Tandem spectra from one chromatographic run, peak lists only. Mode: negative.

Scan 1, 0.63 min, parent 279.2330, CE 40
[61.0524, 18]
[75.0081, 23]
[78.9668, 18]
[164.9277, 22]
[178.9229, 25]
[205.8782, 23]
[214.9294, 26]
[216.9920, 100]
[217.0178, 46]

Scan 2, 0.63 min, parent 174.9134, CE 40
[118.9651, 29]
[146.9602, 100]

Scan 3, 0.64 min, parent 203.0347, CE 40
[72.9920, 16]
[75.0395, 13]
[104.9771, 29]
[131.0500, 24]
[139.0014, 14]
[156.9549, 64]
[157.0005, 16]
[174.9186, 24]
[176.9354, 23]
[182.9882, 15]
[183.0707, 14]
[184.8766, 14]
[184.9509, 30]
[192.9281, 100]
[203.0367, 52]

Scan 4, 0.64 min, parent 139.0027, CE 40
[50.0488, 75]
[62.3864, 100]
[80.3197, 97]
[97.0560, 80]

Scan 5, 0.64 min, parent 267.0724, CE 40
[98.0283, 79]
[170.9430, 94]
[198.9363, 100]
[216.7711, 100]

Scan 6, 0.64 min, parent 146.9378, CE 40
[53.0053, 100]
[77.9224, 73]
[77.9288, 81]

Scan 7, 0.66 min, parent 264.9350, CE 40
[96.9599, 95]
[112.9849, 50]
[114.0708, 29]
[152.8954, 100]
[167.1704, 29]
[181.1279, 28]
[196.8856, 56]
[219.0481, 98]
[219.0744, 90]
[259.0477, 26]

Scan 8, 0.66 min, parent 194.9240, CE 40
[65.0350, 25]
[81.0267, 21]
[89.0237, 22]
[89.8914, 22]
[92.9282, 36]
[96.9598, 30]
[97.0284, 23]
[125.9022, 23]
[130.9927, 100]
[150.9155, 55]
[151.0407, 30]
[166.9434, 33]
[171.1557, 22]
[180.0407, 23]

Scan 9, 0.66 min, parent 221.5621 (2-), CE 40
[62.3853, 13]
[103.9200, 18]
[134.0037, 13]
[152.9803, 15]
[152.9959, 13]
[156.1854, 14]
[174.9204, 42]
[177.9144, 14]
[184.8801, 15]
[191.0007, 38]
[192.9284, 100]
[202.9135, 15]
[206.0221, 60]
[216.9204, 81]
[272.6217, 12]
[300.9810, 24]
[349.1910, 12]
[354.7530, 13]

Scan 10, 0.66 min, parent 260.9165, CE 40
[53.8687, 26]
[90.9332, 40]
[115.3613, 32]
[216.9028, 53]
[221.5692, 40]
[221.5905, 100]

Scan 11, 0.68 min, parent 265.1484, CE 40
[96.9597, 84]
[112.9854, 58]
[136.9632, 21]
[141.9948, 20]
[152.8943, 45]
[152.9060, 30]
[196.8858, 26]
[236.8808, 22]
[265.1479, 100]

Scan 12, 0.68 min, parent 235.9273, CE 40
[103.9202, 27]
[110.9539, 25]
[219.9928, 100]
[226.0536, 27]

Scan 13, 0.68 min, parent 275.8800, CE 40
[62.4152, 38]
[62.4185, 32]
[110.1285, 40]
[128.8191, 28]
[181.8989, 65]
[205.6313, 31]
[216.5477, 43]
[216.6014, 38]
[221.5823, 100]
[229.8757, 47]

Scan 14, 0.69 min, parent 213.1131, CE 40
[58.8936, 24]
[67.9477, 23]
[83.1153, 28]
[127.0165, 26]
[132.9052, 26]
[141.8947, 75]
[144.9928, 28]
[150.9165, 100]
[171.9137, 26]
[213.1157, 30]

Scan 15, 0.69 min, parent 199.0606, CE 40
[96.9399, 10]
[98.9555, 60]
[114.9505, 67]
[124.9348, 5]
[126.9505, 24]
[142.9455, 100]
[154.9456, 41]
[170.9406, 51]

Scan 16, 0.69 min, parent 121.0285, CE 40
[61.9463, 4]
[74.0122, 5]
[78.3227, 5]
[103.1623, 6]
[121.0284, 100]

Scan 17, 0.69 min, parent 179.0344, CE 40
[59.0126, 3]
[71.0127, 2]
[87.0076, 3]
[90.9236, 2]
[90.9969, 38]
[108.0204, 3]
[122.9577, 5]
[134.9870, 100]
[136.0160, 3]
[150.9533, 18]
[151.0394, 2]
[164.0112, 3]
[179.0347, 16]

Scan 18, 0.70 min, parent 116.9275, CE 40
[53.3565, 15]
[70.5864, 15]
[73.5391, 19]
[99.9260, 24]
[116.9276, 100]

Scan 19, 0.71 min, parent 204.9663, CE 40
[75.0075, 73]
[76.0267, 12]
[92.9952, 22]
[117.0137, 36]
[120.9906, 34]
[130.9663, 35]
[140.9981, 16]
[148.9760, 16]
[158.9517, 54]
[158.9627, 48]
[160.9134, 15]
[160.9553, 23]
[160.9694, 16]
[161.0050, 47]
[176.8989, 37]
[176.9707, 100]
[204.9688, 48]

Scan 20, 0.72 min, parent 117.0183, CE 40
[52.1408, 85]
[67.2874, 85]
[82.3658, 83]
[89.0984, 87]
[99.9255, 100]

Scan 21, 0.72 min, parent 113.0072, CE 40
[50.8777, 50]
[62.4049, 100]

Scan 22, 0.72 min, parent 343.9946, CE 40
[79.9519, 100]
[222.1964, 92]
[300.9839, 79]
[324.1694, 92]

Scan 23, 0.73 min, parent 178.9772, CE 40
[59.0131, 4]
[71.0132, 3]
[87.0082, 2]
[89.0236, 2]
[90.9242, 2]
[90.9970, 38]
[92.9954, 2]
[108.0213, 2]
[122.9582, 4]
[134.9870, 100]
[135.0450, 2]
[150.9532, 15]
[151.0409, 3]
[164.0123, 2]
[178.9774, 35]

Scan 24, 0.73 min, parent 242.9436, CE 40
[118.9651, 15]
[146.9603, 79]
[174.9554, 100]
[215.8682, 8]
[215.8946, 11]

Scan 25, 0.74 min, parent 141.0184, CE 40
[50.6787, 81]
[57.5463, 100]
[75.3157, 89]
[95.1682, 93]

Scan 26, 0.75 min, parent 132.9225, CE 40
[57.3382, 91]
[82.0563, 100]
[83.9770, 80]
[90.4568, 78]
[97.2339, 80]

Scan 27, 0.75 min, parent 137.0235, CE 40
[59.0880, 68]
[62.3528, 100]
[64.8835, 58]
[70.1654, 55]
[89.8069, 82]
[117.5924, 57]

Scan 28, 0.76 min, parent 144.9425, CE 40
[52.7551, 100]
[61.9644, 89]
[63.8619, 86]
[87.6644, 85]
[117.9008, 83]
[135.6821, 84]

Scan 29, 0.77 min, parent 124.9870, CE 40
[76.7520, 100]
[106.3282, 96]
[107.2490, 92]

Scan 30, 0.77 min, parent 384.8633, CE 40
[50.9804, 7]
[92.9197, 8]
[99.9257, 8]
[112.9856, 24]
[136.9099, 9]
[180.8989, 9]
[214.1877, 100]
[214.2128, 11]
[219.1144, 8]
[300.9730, 17]

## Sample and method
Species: Triticum aestivum
Instrument: Thermo Q Exactive HF-X Orbitrap
Run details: material: grain; extract: 80% methanol; strain: Zhoumai 22; method: negative polarity, C18; chromatography: Reversed phase; Thermo Hypersil GOLD C18 (100 x 2.1mm, 1.9um); cultivar: ZM22
Project: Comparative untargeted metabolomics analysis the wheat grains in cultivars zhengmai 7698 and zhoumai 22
